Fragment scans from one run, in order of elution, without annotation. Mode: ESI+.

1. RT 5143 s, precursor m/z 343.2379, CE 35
BEGIN PEAKS
#1 284.2004=1.000
#2 326.2554=0.357
#3 243.1585=0.348
#4 205.1418=0.316
#5 245.1261=0.307
#6 186.0369=0.296
#7 285.2273=0.233
#8 325.2526=0.164
#9 244.1529=0.160
#10 200.1826=0.150
#11 233.1636=0.139
#12 272.2294=0.130
#13 172.0782=0.127
#14 219.1038=0.112
#15 193.1305=0.089
#16 308.2835=0.089
#17 259.2793=0.087
#18 228.1353=0.086
#19 231.1333=0.079
#20 327.3463=0.076
#21 230.2063=0.073
#22 298.2484=0.072
#23 214.2051=0.068
#24 273.2455=0.062
#25 242.1537=0.057
#26 188.0838=0.054
#27 206.1730=0.053
#28 246.0773=0.052
END PEAKS

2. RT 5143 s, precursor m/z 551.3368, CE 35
BEGIN PEAKS
#1 403.2694=1.000
#2 451.4112=0.836
#3 395.2939=0.364
#4 433.4169=0.359
#5 404.3807=0.340
#6 533.4609=0.327
#7 532.5298=0.144
#8 495.4831=0.095
#9 382.4151=0.086
#10 421.2141=0.080
#11 422.1541=0.075
#12 475.2256=0.062
#13 207.0692=0.052
#14 490.4482=0.051
#15 505.1130=0.046
#16 379.3636=0.045
#17 372.4210=0.044
#18 321.1986=0.040
#19 381.3642=0.040
#20 309.0762=0.035
#21 349.3377=0.034
#22 516.6164=0.033
#23 318.1234=0.031
END PEAKS

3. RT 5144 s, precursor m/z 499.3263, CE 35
BEGIN PEAKS
#1 337.3436=1.000
#2 481.3166=0.525
#3 445.3253=0.248
#4 464.9939=0.192
#5 353.2905=0.180
#6 463.3961=0.180
#7 399.2516=0.172
#8 371.3286=0.142
#9 315.1674=0.133
#10 263.2385=0.107
#11 349.1360=0.099
#12 407.4280=0.076
#13 365.3466=0.067
#14 377.1627=0.053
#15 319.2968=0.044
#16 350.9449=0.044
#17 389.1798=0.043
#18 430.4683=0.040
#19 198.9689=0.039
#20 443.7621=0.038
#21 305.3581=0.038
#22 335.3095=0.036
#23 395.3018=0.034
#24 417.4139=0.034
#25 226.2685=0.033
#26 197.1543=0.033
#27 249.0788=0.033
#28 154.9604=0.033
END PEAKS

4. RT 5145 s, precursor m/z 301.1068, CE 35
BEGIN PEAKS
#1 234.0608=1.000
#2 233.0698=0.714
END PEAKS

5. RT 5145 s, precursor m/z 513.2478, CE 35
BEGIN PEAKS
#1 495.2557=1.000
#2 413.3044=0.456
#3 467.1896=0.148
#4 166.9855=0.141
#5 469.5311=0.122
#6 371.4210=0.116
#7 276.2309=0.115
#8 414.4876=0.110
#9 496.3073=0.108
#10 480.3607=0.096
#11 411.3898=0.090
#12 319.2374=0.089
#13 479.3943=0.083
#14 338.1716=0.083
#15 333.3853=0.083
#16 251.2119=0.083
#17 511.3077=0.077
#18 323.1790=0.077
#19 282.2206=0.076
#20 362.6993=0.076
#21 498.8039=0.076
#22 428.6857=0.071
#23 300.0320=0.070
#24 466.3782=0.070
#25 345.1617=0.063
#26 330.2725=0.063
#27 288.9216=0.057
#28 273.2402=0.057
END PEAKS

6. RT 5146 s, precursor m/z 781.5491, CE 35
BEGIN PEAKS
#1 577.3464=1.000
#2 481.3011=0.614
#3 763.2491=0.434
#4 749.6087=0.220
#5 538.0587=0.186
#6 631.1518=0.186
#7 764.5618=0.175
#8 719.3502=0.174
#9 465.0687=0.158
#10 758.5142=0.134
#11 722.3028=0.122
#12 736.6416=0.117
#13 762.4289=0.099
#14 661.1334=0.099
#15 273.0069=0.089
#16 739.0184=0.087
#17 718.3649=0.081
#18 773.3586=0.075
#19 747.7028=0.075
#20 635.2084=0.069
#21 521.5102=0.064
#22 381.4674=0.063
#23 405.4624=0.063
#24 624.3922=0.059
#25 410.4066=0.058
#26 681.6442=0.053
END PEAKS

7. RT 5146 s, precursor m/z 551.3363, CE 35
BEGIN PEAKS
#1 403.2834=1.000
#2 451.4456=0.979
#3 404.3206=0.391
#4 433.3979=0.387
#5 395.3827=0.343
#6 533.4982=0.292
#7 532.7515=0.198
#8 421.1072=0.189
#9 479.2411=0.061
#10 476.3586=0.056
#11 381.2569=0.045
#12 349.1660=0.044
#13 519.8679=0.044
#14 475.3733=0.037
#15 353.2206=0.037
#16 371.2742=0.037
#17 239.0962=0.035
#18 357.3691=0.035
#19 392.1487=0.035
#20 297.1516=0.031
#21 490.7264=0.031
#22 521.4971=0.030
#23 323.3960=0.030
END PEAKS

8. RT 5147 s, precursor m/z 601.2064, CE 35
BEGIN PEAKS
#1 555.1889=1.000
#2 583.2255=0.737
#3 407.1577=0.324
#4 233.1224=0.320
#5 301.1520=0.248
#6 450.6879=0.176
#7 533.0467=0.105
#8 422.1036=0.099
#9 300.3220=0.098
#10 564.3785=0.094
#11 557.9251=0.088
#12 537.0837=0.088
#13 457.4935=0.071
#14 421.1905=0.071
#15 428.2149=0.071
#16 592.3920=0.068
#17 454.2578=0.058
#18 429.3506=0.058
#19 492.2708=0.058
#20 495.4721=0.057
#21 458.3681=0.054
#22 484.8676=0.054
#23 326.3881=0.051
#24 451.4184=0.050
#25 249.9150=0.044
#26 255.8523=0.044
#27 274.0171=0.044
#28 354.2151=0.044
END PEAKS

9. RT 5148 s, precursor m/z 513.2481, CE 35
BEGIN PEAKS
#1 413.1753=1.000
#2 479.2801=0.689
#3 494.9855=0.682
#4 360.3146=0.507
#5 445.3416=0.492
#6 467.2953=0.367
#7 495.6559=0.359
#8 477.5441=0.358
#9 469.0649=0.354
#10 195.1542=0.343
#11 485.4272=0.273
#12 439.3510=0.265
#13 425.3202=0.252
#14 397.4907=0.231
#15 320.2312=0.229
#16 496.5054=0.195
#17 481.9489=0.183
#18 343.2840=0.172
#19 486.5721=0.160
#20 275.3024=0.135
#21 448.3108=0.125
#22 362.8981=0.125
#23 451.3181=0.125
#24 480.1484=0.083
#25 391.2433=0.078
END PEAKS

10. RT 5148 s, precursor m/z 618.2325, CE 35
BEGIN PEAKS
#1 599.3967=1.000
#2 600.7216=0.781
#3 467.6777=0.534
#4 608.5690=0.521
#5 575.8286=0.513
#6 271.1985=0.418
#7 549.4036=0.379
#8 436.1062=0.367
#9 548.6500=0.352
#10 399.2719=0.348
#11 275.2273=0.310
#12 459.2814=0.295
#13 514.9380=0.281
#14 330.7497=0.280
#15 576.6277=0.266
#16 365.2773=0.266
#17 522.0464=0.253
#18 588.9401=0.239
#19 484.4667=0.195
#20 490.3590=0.182
#21 533.2606=0.182
#22 572.1036=0.182
#23 267.1425=0.182
#24 566.1420=0.168
#25 520.7351=0.167
#26 580.2756=0.167
#27 589.5884=0.167
#28 366.8963=0.167
END PEAKS

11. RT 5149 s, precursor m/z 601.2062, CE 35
BEGIN PEAKS
#1 555.0300=1.000
#2 233.0561=0.838
#3 301.0958=0.610
#4 451.3594=0.592
#5 533.1025=0.439
#6 407.1501=0.358
#7 583.4734=0.306
#8 559.9806=0.305
#9 578.1398=0.298
#10 471.2986=0.266
#11 511.1392=0.224
#12 415.0726=0.204
#13 551.2849=0.166
#14 341.0347=0.158
#15 547.4854=0.152
#16 351.7428=0.148
#17 543.2514=0.140
#18 572.6766=0.140
#19 592.2641=0.133
#20 422.2914=0.133
#21 499.2836=0.132
#22 500.2210=0.126
#23 541.3011=0.126
#24 585.4868=0.120
#25 232.0610=0.106
#26 288.2903=0.106
#27 491.9996=0.102
#28 566.1439=0.099
END PEAKS

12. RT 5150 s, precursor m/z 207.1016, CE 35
BEGIN PEAKS
#1 176.0347=1.000
#2 192.0225=0.206
#3 175.1964=0.200
#4 177.0927=0.152
#5 179.0256=0.084
#6 151.0213=0.053
#7 147.0322=0.031
END PEAKS

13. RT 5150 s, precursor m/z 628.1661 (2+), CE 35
BEGIN PEAKS
#1 477.8312=1.000
#2 443.9207=0.422
#3 887.0893=0.377
#4 409.8282=0.285
#5 819.0775=0.212
#6 593.7307=0.209
#7 233.0199=0.174
#8 327.3578=0.158
#9 486.5701=0.158
#10 376.2049=0.145
#11 592.9318=0.122
#12 301.0622=0.101
#13 886.2383=0.098
#14 751.0552=0.092
#15 487.3333=0.083
#16 375.5670=0.081
#17 452.4172=0.075
#18 818.0596=0.063
#19 384.3878=0.054
#20 559.4335=0.047
#21 418.8684=0.037
#22 453.4172=0.034
END PEAKS

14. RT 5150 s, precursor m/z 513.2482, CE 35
BEGIN PEAKS
#1 495.3997=1.000
#2 413.3098=0.871
#3 494.7393=0.621
#4 469.2938=0.341
#5 380.7712=0.287
#6 479.2339=0.277
#7 480.5391=0.265
#8 288.3284=0.258
#9 339.2722=0.236
#10 285.2194=0.224
#11 467.1785=0.217
#12 249.0781=0.198
#13 490.7257=0.155
#14 205.9394=0.154
#15 412.4469=0.154
#16 478.5440=0.154
#17 353.2950=0.154
#18 387.4095=0.144
#19 213.2229=0.144
#20 485.0992=0.143
#21 303.3433=0.134
#22 466.4764=0.133
#23 474.4733=0.133
#24 481.1683=0.132
#25 317.2543=0.124
#26 326.2557=0.123
#27 398.3447=0.123
#28 426.3643=0.123
END PEAKS

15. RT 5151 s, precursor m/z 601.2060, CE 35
BEGIN PEAKS
#1 407.2383=1.000
#2 583.5456=0.983
#3 301.0187=0.886
#4 555.0720=0.835
#5 233.0482=0.796
#6 573.0229=0.520
#7 582.8682=0.511
#8 439.1537=0.457
#9 582.2120=0.344
#10 533.0325=0.309
#11 450.8176=0.298
#12 560.3069=0.215
#13 538.9511=0.199
#14 429.8865=0.189
#15 347.9174=0.173
#16 329.3070=0.170
#17 411.9544=0.164
#18 518.2207=0.155
#19 557.5158=0.155
#20 566.9140=0.138
#21 475.5233=0.138
#22 499.7984=0.137
#23 218.1078=0.129
#24 558.1898=0.121
#25 413.3110=0.120
#26 585.7358=0.113
#27 487.1849=0.112
#28 501.1605=0.112
END PEAKS

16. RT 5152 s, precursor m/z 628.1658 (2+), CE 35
BEGIN PEAKS
#1 477.8558=1.000
#2 887.0643=0.292
#3 444.1216=0.258
#4 376.0218=0.254
#5 409.9950=0.246
#6 486.7202=0.217
#7 593.3336=0.183
#8 819.1168=0.181
#9 443.4528=0.155
#10 233.0836=0.138
#11 886.1844=0.123
#12 327.3174=0.117
#13 301.0688=0.096
#14 594.0259=0.080
#15 751.0900=0.075
#16 452.9707=0.073
#17 818.2624=0.059
#18 418.5177=0.055
#19 559.3357=0.049
#20 452.2645=0.045
#21 384.6567=0.041
#22 409.2126=0.040
END PEAKS

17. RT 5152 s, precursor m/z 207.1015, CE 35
BEGIN PEAKS
#1 176.0307=1.000
#2 192.0026=0.191
#3 175.0177=0.146
#4 177.0370=0.144
#5 179.0233=0.089
#6 150.9898=0.052
#7 147.0389=0.030
END PEAKS

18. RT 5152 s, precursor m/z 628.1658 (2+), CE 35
BEGIN PEAKS
#1 478.2021=1.000
#2 443.9946=0.416
#3 887.0196=0.401
#4 409.9713=0.256
#5 486.5991=0.228
#6 376.0242=0.216
#7 233.0472=0.185
#8 593.4675=0.181
#9 819.0659=0.180
#10 477.5369=0.172
#11 888.1094=0.153
#12 301.1285=0.116
#13 487.5426=0.115
#14 594.1895=0.108
#15 751.0205=0.094
#16 444.6129=0.090
#17 886.0958=0.085
#18 820.0620=0.068
#19 452.9386=0.057
#20 376.7145=0.054
#21 410.6093=0.052
#22 818.2183=0.051
#23 498.3082=0.043
#24 559.4786=0.043
#25 419.0818=0.041
#26 384.2018=0.033
END PEAKS

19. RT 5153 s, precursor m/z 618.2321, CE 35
BEGIN PEAKS
#1 599.5627=1.000
#2 600.5472=0.830
#3 549.1892=0.517
#4 305.2427=0.481
#5 589.4775=0.465
#6 468.1822=0.413
#7 271.1595=0.365
#8 595.1289=0.324
#9 467.2797=0.311
#10 399.8007=0.309
#11 462.3799=0.295
#12 586.2852=0.281
#13 449.4418=0.268
#14 544.8863=0.240
#15 519.4558=0.239
#16 577.2355=0.227
#17 295.0269=0.225
#18 404.1646=0.197
#19 437.6786=0.196
#20 590.1873=0.182
#21 583.3973=0.182
#22 298.3488=0.182
#23 478.3983=0.182
#24 444.9363=0.168
#25 523.3924=0.168
#26 568.4895=0.139
#27 569.4521=0.139
#28 517.1135=0.125
END PEAKS

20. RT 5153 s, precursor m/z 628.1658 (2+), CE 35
BEGIN PEAKS
#1 478.0598=1.000
#2 443.8224=0.615
#3 887.0112=0.516
#4 477.4372=0.470
#5 410.1852=0.310
#6 819.1312=0.304
#7 593.3355=0.301
#8 486.4261=0.280
#9 376.1909=0.258
#10 233.0842=0.216
#11 301.0969=0.187
#12 327.3087=0.174
#13 409.5610=0.168
#14 886.1838=0.164
#15 487.1605=0.133
#16 452.8171=0.120
#17 751.0687=0.111
#18 818.1467=0.107
#19 594.0757=0.104
#20 375.4301=0.074
#21 498.3376=0.069
#22 418.8222=0.061
#23 885.1603=0.060
#24 611.5392=0.058
#25 558.9938=0.052
#26 451.9452=0.049
#27 384.1829=0.043
#28 482.5460=0.037
END PEAKS

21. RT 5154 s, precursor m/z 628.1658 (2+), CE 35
BEGIN PEAKS
#1 478.1492=1.000
#2 443.9352=0.377
#3 887.0336=0.371
#4 409.9649=0.250
#5 376.0269=0.224
#6 818.9947=0.207
#7 233.1249=0.180
#8 593.3316=0.175
#9 487.4466=0.174
#10 477.5070=0.151
#11 486.5242=0.127
#12 888.0975=0.126
#13 301.0328=0.121
#14 594.2360=0.120
#15 751.0505=0.102
#16 444.5693=0.098
#17 886.2010=0.079
#18 820.0887=0.062
#19 452.8964=0.060
#20 376.7349=0.047
#21 410.6988=0.042
#22 384.4441=0.040
#23 498.1162=0.035
#24 817.9944=0.032
#25 559.4135=0.030
#26 418.7780=0.030
END PEAKS

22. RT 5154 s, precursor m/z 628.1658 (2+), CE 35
BEGIN PEAKS
#1 478.0668=1.000
#2 444.1815=0.536
#3 478.8245=0.428
#4 887.0808=0.413
#5 410.2743=0.302
#6 486.7744=0.277
#7 233.1505=0.250
#8 888.0341=0.235
#9 819.0370=0.224
#10 376.2595=0.213
#11 593.9756=0.207
#12 301.1332=0.169
#13 487.5612=0.117
#14 594.7854=0.116
#15 593.3670=0.106
#16 452.8345=0.105
#17 820.0024=0.089
#18 750.9672=0.088
#19 657.9864=0.071
#20 232.0627=0.069
#21 886.4778=0.063
#22 427.2138=0.042
#23 559.4866=0.038
#24 384.7863=0.037
#25 611.6017=0.037
#26 889.0075=0.037
#27 752.0150=0.036
#28 482.4292=0.035
END PEAKS

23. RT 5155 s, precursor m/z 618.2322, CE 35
BEGIN PEAKS
#1 599.5198=1.000
#2 600.5554=0.976
#3 468.1609=0.812
#4 467.5605=0.680
#5 501.3215=0.359
#6 589.4788=0.322
#7 571.7337=0.272
#8 365.8598=0.237
#9 380.2142=0.231
#10 585.7490=0.180
#11 499.1442=0.170
#12 443.6815=0.160
#13 423.9607=0.160
#14 477.5436=0.159
#15 396.4029=0.150
#16 394.9219=0.150
#17 528.4578=0.149
#18 590.1988=0.149
#19 518.9435=0.139
#20 426.3259=0.139
#21 445.3164=0.129
#22 446.5367=0.129
#23 556.7496=0.119
#24 385.1627=0.119
#25 488.7339=0.119
#26 595.0654=0.119
#27 549.5058=0.110
#28 308.1108=0.109
END PEAKS

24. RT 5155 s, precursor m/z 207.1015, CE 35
BEGIN PEAKS
#1 176.0333=1.000
#2 191.9818=0.218
#3 175.1291=0.180
#4 177.0536=0.149
#5 179.1040=0.086
#6 151.0172=0.058
END PEAKS

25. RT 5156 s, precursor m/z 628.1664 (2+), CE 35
BEGIN PEAKS
#1 477.9722=1.000
#2 443.9835=0.410
#3 887.0347=0.359
#4 409.9252=0.231
#5 376.0702=0.214
#6 478.6102=0.194
#7 819.0125=0.178
#8 593.3265=0.168
#9 233.0473=0.165
#10 487.1746=0.159
#11 593.9465=0.134
#12 301.0886=0.118
#13 888.0568=0.112
#14 486.4301=0.109
#15 886.1517=0.105
#16 444.6064=0.082
#17 750.9898=0.076
#18 820.0523=0.065
#19 453.0166=0.065
#20 818.3409=0.060
#21 410.6454=0.055
#22 418.5914=0.041
#23 384.2317=0.038
#24 376.7473=0.037
#25 488.2210=0.035
#26 611.5409=0.034
#27 452.2361=0.033
#28 498.6094=0.030
END PEAKS

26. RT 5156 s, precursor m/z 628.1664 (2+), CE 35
BEGIN PEAKS
#1 478.0710=1.000
#2 886.9488=0.474
#3 478.7209=0.414
#4 444.0262=0.410
#5 410.1620=0.288
#6 233.0600=0.263
#7 594.4805=0.258
#8 888.0291=0.249
#9 376.2841=0.222
#10 486.8024=0.214
#11 301.1023=0.193
#12 819.0281=0.190
#13 593.5555=0.172
#14 444.7160=0.137
#15 819.9822=0.113
#16 487.7873=0.099
#17 751.0148=0.093
#18 452.8961=0.083
#19 658.0720=0.074
#20 818.3443=0.058
#21 232.0094=0.055
#22 427.1621=0.047
#23 611.4944=0.046
#24 889.0501=0.046
#25 453.9553=0.037
#26 498.4603=0.034
#27 419.4233=0.033
#28 384.7006=0.031
END PEAKS

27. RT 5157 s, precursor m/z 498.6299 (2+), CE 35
BEGIN PEAKS
#1 480.4328=1.000
#2 392.7063=0.709
#3 179.2578=0.543
#4 422.0025=0.495
#5 265.5921=0.406
#6 466.4720=0.346
#7 312.1832=0.345
#8 379.4568=0.324
#9 456.8629=0.302
#10 460.8891=0.302
#11 351.6572=0.302
#12 367.4242=0.302
#13 233.1703=0.281
#14 340.9995=0.280
#15 301.1331=0.279
#16 339.3023=0.261
#17 435.6422=0.258
#18 478.2010=0.258
#19 475.0792=0.258
#20 363.4218=0.258
#21 490.0663=0.240
#22 306.8561=0.238
#23 270.0316=0.214
#24 333.3106=0.213
#25 452.1331=0.213
#26 454.0835=0.192
#27 292.0426=0.191
#28 632.2418=0.172
END PEAKS

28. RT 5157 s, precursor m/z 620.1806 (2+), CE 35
BEGIN PEAKS
#1 470.0359=1.000
#2 436.0566=0.487
#3 368.0773=0.330
#4 402.0175=0.286
#5 585.8304=0.118
END PEAKS

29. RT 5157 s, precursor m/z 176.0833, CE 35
BEGIN PEAKS
#1 160.9543=1.000
END PEAKS

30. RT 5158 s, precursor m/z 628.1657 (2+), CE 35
BEGIN PEAKS
#1 478.2064=1.000
#2 444.0286=0.385
#3 886.9988=0.336
#4 410.1830=0.248
#5 594.1300=0.219
#6 233.0450=0.205
#7 887.9890=0.197
#8 818.9123=0.193
#9 376.2640=0.192
#10 486.8386=0.152
#11 301.0669=0.152
#12 444.8406=0.145
#13 487.5925=0.139
#14 593.4272=0.097
#15 819.9902=0.097
#16 658.0046=0.083
#17 452.7580=0.076
#18 232.0183=0.072
#19 479.1412=0.062
#20 595.1296=0.061
#21 751.0406=0.056
#22 611.5910=0.052
#23 427.0911=0.050
#24 559.7219=0.048
#25 886.2346=0.045
#26 752.0278=0.043
#27 889.0117=0.041
#28 482.4504=0.039
END PEAKS

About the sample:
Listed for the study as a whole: Petroselinum crispum, blank sample
Mass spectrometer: LTQ-FT (Thermo Fisher Scientific)
This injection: organism: Petroselinum crispum; cultivar: Paramount; treatment: cultivation shelf grown; tissue: root
Project: LC-MS analysis of parsley
Repository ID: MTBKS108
